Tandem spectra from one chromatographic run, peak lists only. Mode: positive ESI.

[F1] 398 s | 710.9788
107.082: 29
123.045: 39
173.092: 39
174.163: 30
174.956: 31
193.090: 30
265.106: 35
291.122: 41
307.070: 34
318.248: 34
335.236: 29
337.256: 105
338.283: 40
355.304: 34
373.329: 32
378.309: 34
393.109: 47
393.186: 29
394.319: 41
401.235: 43
401.798: 63
420.328: 37
461.805: 39
485.372: 30
629.933: 154
630.422: 44
630.932: 56
638.922: 30
639.438: 51
639.948: 32
647.928: 49
657.945: 35
683.979: 46
707.167: 416
708.169: 999
709.165: 720

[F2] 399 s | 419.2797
83.083: 80
85.099: 78
97.063: 87
109.100: 73
112.051: 123
121.029: 54
147.047: 52
149.029: 71
161.134: 68
169.060: 78
175.105: 90
184.888: 184
185.099: 73
215.077: 80
260.126: 59
275.061: 73
275.136: 61
291.300: 64
293.142: 66
299.070: 57
302.204: 59
305.188: 54
333.170: 172
337.131: 68
360.150: 68
374.256: 71
375.120: 54
383.325: 78
399.250: 64
400.741: 97
416.337: 142
416.415: 59
417.228: 57
417.268: 142
417.293: 137
419.278: 999

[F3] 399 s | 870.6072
90.053: 76
135.084: 44
140.961: 32
148.935: 31
171.008: 29
171.081: 48
172.098: 66
227.149: 60
255.177: 31
283.050: 29
319.248: 85
335.234: 30
337.256: 246
355.262: 31
356.272: 32
371.196: 49
373.276: 94
402.205: 31
411.310: 30
426.303: 999
427.306: 392
428.316: 100
444.315: 62
444.331: 62
445.325: 64
453.182: 33
460.313: 36
462.310: 44
505.442: 33
556.303: 32
560.986: 34
653.431: 31
780.565: 70
798.568: 47
816.589: 40
852.615: 39

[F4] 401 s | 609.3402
82.945: 37
148.002: 40
169.083: 37
173.071: 41
174.077: 40
174.115: 34
177.131: 33
179.071: 32
189.007: 41
193.083: 36
194.119: 42
201.087: 34
206.193: 32
221.125: 35
222.090: 38
237.110: 34
237.152: 35
242.848: 49
251.144: 35
271.117: 51
283.268: 68
311.195: 33
313.212: 38
321.244: 34
367.202: 32
369.222: 43
372.184: 32
389.292: 33
392.201: 41
447.258: 44
547.379: 41
588.413: 40
607.322: 36
607.370: 40
607.428: 45
609.340: 999

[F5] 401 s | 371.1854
77.004: 61
79.051: 72
107.042: 48
109.100: 116
111.042: 55
130.078: 48
135.119: 60
138.016: 53
145.103: 109
149.064: 66
149.104: 63
150.127: 55
155.086: 68
187.008: 49
187.896: 61
215.194: 49
227.181: 56
239.190: 107
249.058: 49
253.161: 60
254.984: 56
256.136: 56
259.060: 999
259.186: 53
260.053: 61
282.040: 49
287.204: 61
299.079: 70
299.200: 53
304.022: 51
305.020: 49
313.161: 68
353.182: 53
368.433: 280
369.433: 104
371.183: 559

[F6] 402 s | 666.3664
80.944: 35
89.061: 27
105.072: 52
108.963: 27
133.083: 28
181.086: 27
207.102: 28
207.145: 32
229.178: 27
237.104: 27
250.800: 27
251.184: 24
255.128: 27
283.274: 24
311.305: 39
322.056: 30
323.147: 36
333.157: 30
357.128: 26
358.153: 25
359.032: 54
365.016: 31
391.289: 25
413.271: 27
413.317: 24
419.722: 28
429.090: 72
449.740: 34
464.243: 24
523.113: 31
559.361: 25
579.349: 26
585.821: 35
663.459: 151
664.484: 54
666.367: 999

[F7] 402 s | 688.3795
105.069: 53
123.045: 66
127.077: 76
131.088: 53
134.091: 59
145.064: 62
155.095: 55
194.113: 53
210.121: 59
213.023: 75
216.094: 57
224.069: 85
251.121: 53
280.203: 59
284.912: 51
299.062: 73
318.708: 59
321.171: 51
333.168: 66
337.171: 53
338.688: 76
355.267: 53
357.071: 71
359.254: 60
371.104: 131
512.316: 57
521.097: 57
549.357: 57
577.127: 55
611.156: 59
627.370: 66
633.166: 62
685.550: 62
686.322: 66
686.483: 66
688.380: 999

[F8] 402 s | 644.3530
105.069: 81
106.073: 26
111.044: 27
121.069: 30
133.087: 30
155.077: 34
201.072: 35
214.119: 29
216.918: 24
223.099: 33
227.127: 32
229.106: 54
251.138: 29
257.104: 30
262.070: 25
262.101: 34
329.168: 24
331.170: 55
335.194: 29
359.149: 24
361.255: 29
369.181: 27
371.185: 34
373.302: 26
395.261: 29
396.221: 26
416.288: 24
419.222: 43
428.227: 51
430.194: 28
507.175: 24
604.404: 24
641.269: 51
642.385: 42
642.484: 25
644.357: 999

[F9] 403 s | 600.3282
105.068: 66
106.072: 41
107.043: 14
111.042: 17
117.069: 16
122.069: 21
131.070: 15
133.087: 21
150.051: 14
171.136: 14
183.031: 16
184.110: 16
197.080: 15
200.104: 27
227.128: 30
228.138: 14
237.111: 14
251.124: 20
281.138: 19
287.013: 16
287.152: 18
309.223: 14
320.103: 15
360.199: 14
397.233: 16
416.011: 14
419.234: 16
428.218: 30
429.226: 25
462.418: 14
507.275: 14
540.284: 14
542.978: 18
597.834: 15
598.033: 14
600.326: 999

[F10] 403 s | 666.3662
100.047: 37
105.033: 32
105.071: 46
129.085: 35
149.048: 36
166.052: 32
183.105: 38
197.077: 35
225.121: 60
266.147: 43
284.810: 35
312.306: 34
327.266: 33
330.193: 35
343.185: 40
355.071: 46
357.068: 37
361.082: 51
371.186: 75
373.983: 34
387.251: 37
415.190: 35
419.234: 52
431.356: 41
432.091: 35
435.920: 35
444.335: 33
505.197: 36
515.311: 34
533.358: 33
606.912: 35
609.394: 33
661.765: 36
663.467: 203
664.434: 83
666.366: 999

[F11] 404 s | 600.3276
83.058: 15
90.060: 15
105.070: 66
106.074: 19
179.066: 19
180.941: 15
184.891: 14
199.097: 37
200.954: 42
235.130: 14
243.124: 18
259.121: 15
270.136: 15
271.155: 45
281.111: 16
287.145: 22
327.172: 20
343.221: 24
345.251: 24
347.140: 14
353.202: 18
375.207: 17
393.150: 14
425.218: 16
427.199: 14
428.209: 42
429.219: 21
516.802: 20
525.467: 13
548.791: 13
558.988: 15
567.311: 20
581.279: 14
597.295: 21
597.599: 14
600.326: 999

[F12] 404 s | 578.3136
95.087: 25
105.068: 82
133.087: 25
155.070: 31
163.111: 32
201.082: 27
228.144: 23
262.113: 25
283.200: 18
303.207: 21
306.127: 31
309.199: 23
310.834: 20
312.966: 21
315.183: 33
345.286: 23
351.118: 18
353.187: 19
361.187: 19
363.308: 19
375.208: 50
391.200: 31
419.296: 19
428.218: 26
435.220: 33
447.334: 19
464.275: 19
474.746: 18
519.266: 25
524.372: 20
535.315: 20
562.554: 19
570.323: 21
575.414: 182
576.414: 83
578.313: 999

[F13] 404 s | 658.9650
131.086: 48
159.118: 51
209.134: 72
227.144: 105
319.243: 145
335.241: 229
337.254: 999
338.256: 302
339.270: 78
354.283: 226
355.277: 138
400.786: 138
401.289: 164
401.789: 79
409.795: 114
410.304: 73
410.803: 70
411.302: 54
463.306: 70
465.312: 613
466.315: 148
467.331: 58
550.890: 53
577.918: 837
578.419: 641
578.923: 366
579.422: 135
586.925: 336
587.427: 420
587.924: 76
595.931: 183
596.432: 139
596.932: 147
605.435: 88
605.944: 49
622.344: 70

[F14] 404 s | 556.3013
105.071: 72
111.043: 44
126.067: 24
133.082: 22
166.053: 21
183.101: 55
184.889: 33
197.071: 21
212.156: 24
216.922: 21
226.953: 56
252.137: 28
267.125: 21
271.153: 30
286.264: 24
286.927: 21
289.031: 35
301.214: 21
311.293: 36
331.169: 28
337.259: 31
369.096: 28
375.199: 21
402.977: 22
428.220: 63
431.321: 22
458.228: 24
465.280: 24
502.331: 47
503.336: 32
503.775: 39
504.273: 31
504.357: 24
520.254: 22
523.281: 41
556.303: 999

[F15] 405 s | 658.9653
213.168: 77
227.144: 71
295.209: 70
319.242: 184
320.253: 59
321.259: 37
335.240: 168
336.245: 58
337.255: 999
338.256: 241
339.269: 71
354.281: 270
355.272: 71
400.786: 69
401.291: 121
401.786: 100
409.798: 127
410.302: 46
410.800: 60
463.294: 101
465.314: 537
466.317: 184
467.333: 67
483.325: 56
577.918: 835
578.420: 697
578.922: 332
579.422: 130
586.920: 390
587.427: 226
587.924: 100
595.927: 164
596.427: 90
596.933: 83
604.931: 81
605.438: 82

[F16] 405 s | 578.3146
86.093: 43
137.092: 51
143.106: 40
153.021: 47
161.133: 53
202.081: 40
217.063: 43
217.102: 42
227.128: 51
231.133: 43
253.200: 45
277.181: 45
283.181: 47
289.100: 53
321.177: 49
335.207: 51
341.205: 50
354.192: 50
361.029: 53
375.281: 54
376.193: 47
399.171: 54
417.220: 53
428.218: 86
435.339: 47
438.205: 40
449.332: 42
465.232: 49
488.257: 50
519.780: 56
526.268: 46
558.375: 78
560.325: 56
575.411: 295
576.401: 159
578.313: 999

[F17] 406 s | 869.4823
82.943: 11
113.062: 16
125.061: 16
151.077: 14
158.959: 14
175.141: 12
179.179: 13
184.892: 14
185.987: 10
249.111: 13
255.205: 12
271.148: 12
311.130: 12
322.172: 10
324.160: 14
331.169: 18
348.965: 12
355.282: 12
374.910: 11
393.961: 11
395.174: 10
417.102: 11
419.229: 25
433.077: 13
439.250: 11
510.931: 10
523.068: 12
539.307: 11
550.449: 14
713.980: 13
725.425: 15
746.704: 11
773.348: 11
775.268: 11
866.299: 12
869.479: 999

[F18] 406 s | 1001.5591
162.909: 40
195.104: 46
223.121: 34
234.076: 34
237.116: 44
261.179: 41
311.156: 39
319.062: 34
343.133: 42
357.151: 54
358.297: 41
372.204: 35
419.205: 34
421.224: 45
425.130: 36
426.136: 61
459.290: 35
471.330: 39
502.323: 37
509.348: 42
517.337: 42
537.360: 36
541.298: 42
567.362: 42
578.407: 42
586.163: 49
588.968: 42
608.324: 34
623.061: 36
634.534: 35
640.913: 34
944.567: 35
997.567: 34
997.861: 34
999.662: 45
1001.558: 999

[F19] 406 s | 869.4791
106.074: 12
137.058: 12
139.075: 14
171.065: 18
187.146: 11
200.104: 12
215.089: 23
225.158: 16
232.094: 26
242.847: 11
243.094: 11
243.122: 11
287.147: 32
290.141: 17
293.175: 13
302.815: 12
304.980: 13
309.284: 11
345.105: 12
350.249: 15
419.223: 17
419.309: 16
420.228: 12
426.869: 14
438.214: 11
457.262: 15
473.909: 13
487.271: 14
491.236: 11
514.225: 12
535.313: 16
578.909: 11
595.958: 14
764.443: 14
831.739: 12
869.481: 999

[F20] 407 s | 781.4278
131.089: 97
133.102: 74
155.071: 64
209.147: 45
223.150: 71
227.034: 57
242.862: 45
285.812: 43
295.210: 44
319.241: 44
321.214: 39
337.258: 365
369.220: 60
413.262: 52
419.249: 42
437.208: 46
438.294: 39
455.146: 46
465.238: 44
475.338: 42
476.280: 40
479.795: 46
508.285: 39
531.808: 44
547.079: 44
565.253: 122
567.255: 72
648.218: 43
664.985: 44
699.415: 44
699.910: 48
716.269: 44
726.331: 43
729.399: 52
779.531: 42
781.430: 999

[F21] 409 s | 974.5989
194.046: 83
230.163: 62
241.205: 49
295.241: 47
309.218: 60
319.246: 171
320.255: 62
325.121: 42
335.236: 123
337.257: 999
338.258: 289
339.263: 60
355.265: 209
356.267: 55
358.156: 44
373.273: 54
427.287: 55
427.315: 55
440.265: 70
458.273: 303
459.286: 117
460.282: 67
476.289: 71
485.114: 50
530.299: 128
548.307: 79
794.521: 185
795.515: 151
812.522: 135
813.535: 64
848.550: 69
884.555: 49
888.583: 68
902.553: 91
920.590: 44
950.199: 48

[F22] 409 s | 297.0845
81.066: 112
90.977: 126
91.058: 133
124.121: 130
133.098: 102
137.062: 119
145.070: 102
151.150: 102
165.094: 89
191.067: 99
192.982: 119
193.982: 99
195.117: 143
203.089: 136
205.091: 116
207.030: 116
208.036: 136
220.940: 92
225.046: 436
237.108: 205
238.060: 116
248.995: 99
265.023: 532
266.017: 116
266.931: 102
267.003: 433
268.001: 188
268.998: 256
271.001: 92
280.252: 153
281.053: 638
282.193: 102
283.032: 999
285.005: 92
285.035: 133
295.154: 126

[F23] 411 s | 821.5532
101.058: 9
174.951: 12
181.050: 10
187.156: 9
208.139: 9
209.042: 10
237.185: 10
311.182: 11
341.202: 9
356.264: 9
357.146: 45
357.277: 16
367.227: 11
371.093: 10
377.234: 9
378.268: 9
390.290: 9
395.252: 9
403.288: 9
406.115: 12
431.267: 13
436.353: 9
452.252: 9
455.239: 9
455.300: 9
460.364: 9
480.257: 9
515.476: 11
520.391: 9
537.334: 15
602.495: 10
656.272: 10
817.667: 11
818.375: 11
819.517: 17
821.553: 999

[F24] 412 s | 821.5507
80.944: 27
83.084: 42
153.084: 32
163.084: 29
168.065: 27
198.156: 26
220.182: 34
268.136: 29
302.085: 26
310.834: 34
317.221: 36
319.229: 28
342.785: 35
351.214: 41
357.145: 54
371.175: 28
375.218: 28
394.304: 35
414.275: 26
430.256: 32
435.992: 26
472.286: 28
474.443: 27
509.209: 26
515.787: 39
516.778: 40
521.368: 27
561.337: 31
585.357: 29
605.416: 29
669.521: 27
690.470: 26
774.612: 26
788.351: 31
819.614: 36
821.556: 999

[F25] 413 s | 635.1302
80.944: 46
83.056: 51
85.065: 52
90.973: 77
109.101: 62
126.051: 49
128.948: 54
141.124: 46
163.076: 52
167.071: 56
169.103: 49
198.108: 46
205.045: 49
240.234: 46
306.118: 64
323.140: 54
325.215: 46
333.315: 54
349.153: 48
353.125: 92
371.162: 71
372.107: 57
393.246: 49
437.318: 48
445.282: 59
489.199: 48
517.383: 59
573.173: 84
573.381: 48
573.526: 52
577.357: 49
581.319: 62
632.337: 57
633.450: 141
633.528: 52
635.133: 999

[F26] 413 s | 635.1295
140.993: 24
149.099: 23
154.074: 31
174.903: 25
177.112: 26
183.063: 24
200.102: 24
200.953: 29
224.069: 24
224.933: 29
225.042: 26
227.064: 26
237.105: 38
242.846: 26
249.158: 25
269.141: 24
298.095: 24
301.069: 44
311.294: 27
319.074: 28
319.188: 35
323.196: 29
340.134: 29
348.183: 28
357.072: 27
406.025: 26
454.222: 26
573.404: 23
573.493: 23
631.495: 32
633.140: 29
633.349: 33
633.461: 38
633.495: 32
633.548: 24
635.130: 999

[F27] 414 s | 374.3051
83.081: 86
91.057: 86
95.046: 105
98.093: 100
106.038: 119
107.084: 80
109.099: 80
133.103: 78
157.104: 86
173.137: 283
184.889: 78
189.066: 78
199.152: 97
212.152: 92
215.102: 78
221.990: 80
222.108: 89
229.198: 105
231.100: 78
235.151: 139
239.117: 89
239.185: 158
257.789: 117
267.001: 80
267.997: 105
269.028: 89
276.081: 83
276.196: 83
283.272: 83
286.017: 139
304.168: 78
311.237: 89
326.353: 89
372.271: 100
372.362: 100
374.302: 999

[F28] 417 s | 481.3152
80.020: 60
82.940: 77
91.052: 60
109.064: 63
141.055: 58
147.122: 54
160.024: 54
174.090: 65
203.189: 72
211.224: 54
228.240: 56
228.926: 56
233.111: 54
237.106: 139
281.142: 90
284.824: 65
294.255: 60
296.210: 56
321.242: 167
357.153: 112
359.252: 67
363.275: 74
375.173: 56
419.279: 234
421.225: 84
421.289: 386
421.331: 82
422.298: 90
423.288: 56
460.365: 60
478.306: 86
478.443: 140
479.254: 60
479.299: 448
479.447: 184
481.317: 999

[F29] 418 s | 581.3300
95.049: 78
95.085: 194
109.105: 90
119.085: 101
127.038: 78
159.069: 271
181.050: 122
242.091: 67
246.130: 67
264.249: 72
305.246: 88
319.265: 69
337.121: 72
342.279: 84
355.282: 72
357.152: 111
363.251: 120
364.254: 69
365.159: 74
379.283: 128
401.258: 72
423.275: 196
442.338: 72
461.288: 572
462.294: 166
516.434: 69
521.308: 999
522.315: 582
523.328: 111
578.341: 82
578.527: 86
578.589: 82
578.658: 109
579.482: 128
579.668: 227
581.323: 549

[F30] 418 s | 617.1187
80.945: 63
184.891: 117
186.893: 70
206.972: 61
241.119: 72
269.942: 90
285.026: 59
287.949: 94
299.125: 59
323.154: 58
331.137: 58
333.949: 126
334.940: 83
351.961: 121
357.148: 92
363.146: 67
393.970: 227
395.963: 133
411.975: 76
413.976: 110
415.975: 126
419.062: 59
450.262: 59
455.981: 144
457.983: 81
475.985: 160
477.986: 436
519.998: 88
540.007: 999
558.016: 297
613.336: 70
614.545: 67
615.393: 59
615.528: 65
615.575: 72
617.118: 576

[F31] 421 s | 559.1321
86.094: 14
97.098: 18
106.965: 12
109.099: 14
120.080: 15
148.069: 15
158.981: 12
184.891: 18
206.089: 14
213.134: 14
223.063: 23
223.119: 12
224.065: 19
225.057: 18
226.047: 16
227.040: 18
233.754: 12
244.851: 14
263.161: 18
265.265: 15
284.822: 13
285.027: 24
287.012: 28
295.184: 14
301.056: 18
311.845: 13
357.076: 14
453.248: 16
546.071: 13
556.520: 15
557.164: 25
557.370: 14
557.409: 18
557.452: 13
557.485: 16
559.131: 999

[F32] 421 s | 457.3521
112.018: 56
116.992: 44
121.100: 109
136.079: 52
138.903: 48
146.898: 50
151.073: 44
158.967: 44
172.032: 42
175.033: 58
185.151: 61
203.091: 39
205.160: 55
209.080: 44
225.135: 76
238.172: 42
239.089: 42
239.111: 39
241.168: 39
259.056: 52
267.124: 41
276.140: 39
337.255: 42
347.334: 45
362.127: 55
385.996: 44
387.128: 44
399.200: 55
415.250: 58
436.243: 53
439.314: 44
454.438: 203
455.283: 48
455.329: 70
455.458: 151
457.348: 999

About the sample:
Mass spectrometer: maXis
Run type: standard
Material: synthetic conjugated bile acid mixture (bile acids CA, CDCA, DCA, HDCA, UDCA, muricholic acids with amino acids)
Method: maXis Q-ToF LC-MS/MS
Study: Synthetic Conjugated Bile Acid Mixtures qtof
Accession: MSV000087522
